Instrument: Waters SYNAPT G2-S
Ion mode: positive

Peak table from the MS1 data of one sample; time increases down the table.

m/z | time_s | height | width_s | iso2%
113.071 | 100 | 1.6e2 | 6 | -
124.025 | 102 | 1.5e2 | 11 | -
364.867 | 102 | 1.5e2 | 17 | -
228.231 | 104 | 8.2e1 | 9 | -
365.107 | 104 | 7.6e1 | 7 | -
194.118 | 106 | 4.9e2 | 17 | -
149.075 | 106 | 1.2e2 | 5 | -
338.868 | 106 | 1.0e2 | 11 | -
136.076 | 106 | 8.9e1 | 5 | -
103.956 | 108 | 1.0e2 | 15 | -
297.058 | 110 | 3.6e2 | 5 | -
382.878 | 111 | 1.6e2 | 10 | -
313.033 | 111 | 1.4e2 | 11 | -
187.126 | 115 | 9.1e1 | 15 | -
199.179 | 116 | 1.6e2 | 8 | -
121.042 | 118 | 2.8e2 | 6 | -
430.887 | 120 | 1.3e2 | 14 | -
121.101 | 120 | 9.6e1 | 7 | -
352.910 | 121 | 2.5e2 | 18 | -
192.160 | 124 | 1.3e2 | 6 | -
364.864 | 125 | 1.4e2 | 17 | -
225.109 | 126 | 1.6e2 | 16 | -
159.058 | 129 | 1.0e2 | 9 | -
430.884 | 129 | 8.3e1 | 5 | -
136.062 | 131 | 1.6e2 | 6 | -
332.327 | 131 | 8.0e1 | 11 | -
195.122 | 132 | 1.9e2 | 17 | -
140.002 | 132 | 1.6e2 | 33 | -
177.128 | 132 | 1.5e2 | 10 | -
274.928 | 133 | 2.1e2 | 8 | -
163.040 | 134 | 8.9e1 | 10 | -
215.978 | 136 | 2.4e2 | 19 | -
105.033 | 137 | 8.6e1 | 7 | -
157.042 | 139 | 1.8e2 | 4 | -
113.071 | 140 | 9.5e1 | 14 | -
124.025 | 141 | 1.7e2 | 9 | -
364.865 | 142 | 8.5e1 | 13 | -
140.003 | 146 | 1.8e2 | 11 | -
278.904 | 146 | 1.6e2 | 7 | -
158.012 | 146 | 9.1e1 | 8 | -
297.059 | 147 | 5.1e2 | 7 | -
274.930 | 147 | 4.4e2 | 6 | -
176.876 | 147 | 1.2e2 | 11 | -
332.330 | 148 | 9.8e1 | 12 | -
352.908 | 150 | 2.4e2 | 12 | -
428.035 | 150 | 1.7e2 | 15 | -
170.131 | 150 | 1.3e2 | 19 | -
280.097 | 152 | 3.0e2 | 25 | -
170.097 | 152 | 1.2e2 | 7 | -
136.062 | 153 | 1.5e2 | 23 | -
301.179 | 153 | 1.2e2 | 5 | -
129.101 | 153 | 1.2e2 | 14 | -
187.127 | 153 | 1.1e2 | 18 | -
177.127 | 157 | 1.3e2 | 15 | -
225.109 | 158 | 2.2e2 | 4 | -
157.042 | 159 | 1.6e2 | 7 | -
180.105 | 160 | 2.9e2 | 43 | -
297.054 | 160 | 1.7e2 | 8 | -
357.169 | 163 | 3.2e2 | 17 | -
131.065 | 165 | 1.2e2 | 11 | -
365.105 | 166 | 1.2e2 | 12 | -
192.158 | 168 | 1.4e2 | 11 | -
150.112 | 169 | 2.0e2 | 32 | -
219.081 | 171 | 1.8e2 | 8 | -
313.033 | 171 | 6.7e1 | 9 | -
140.002 | 172 | 2.0e2 | 28 | -
332.331 | 172 | 1.4e2 | 13 | -
428.038 | 174 | 8.0e1 | 12 | -
278.903 | 175 | 1.8e2 | 18 | -
170.130 | 175 | 1.6e2 | 8 | -
297.061 | 176 | 3.0e2 | 12 | -
222.112 | 176 | 1.6e2 | 11 | -
357.173 | 176 | 1.4e2 | 8 | -
174.128 | 176 | 9.6e1 | 15 | -
183.101 | 177 | 1.1e2 | 7 | -
124.025 | 178 | 1.4e2 | 23 | -
157.042 | 181 | 1.2e2 | 19 | -
111.092 | 182 | 2.1e2 | 41 | -
177.128 | 182 | 1.0e2 | 17 | -
212.917 | 183 | 7.8e1 | 7 | -
121.040 | 184 | 9.5e1 | 6 | -
199.181 | 186 | 1.5e2 | 7 | -
192.159 | 187 | 1.2e2 | 22 | -
149.024 | 188 | 1.8e2 | 5 | -
156.077 | 188 | 1.5e2 | 8 | -
129.102 | 188 | 1.4e2 | 24 | -
164.129 | 188 | 1.3e2 | 13 | -
170.129 | 188 | 1.1e2 | 6 | -
163.039 | 190 | 8.5e1 | 8 | -
171.150 | 191 | 2.3e2 | 5 | -
199.180 | 191 | 1.4e2 | 12 | -
358.172 | 192 | 1.4e2 | 7 | -
183.102 | 193 | 2.1e2 | 7 | -
283.173 | 193 | 1.2e2 | 11 | -
124.025 | 196 | 1.3e2 | 9 | -
177.128 | 196 | 7.4e1 | 7 | -
195.120 | 198 | 1.0e2 | 9 | -
105.034 | 199 | 1.3e2 | 7 | -
161.095 | 200 | 1.6e2 | 12 | -
311.164 | 202 | 1.3e2 | 10 | -
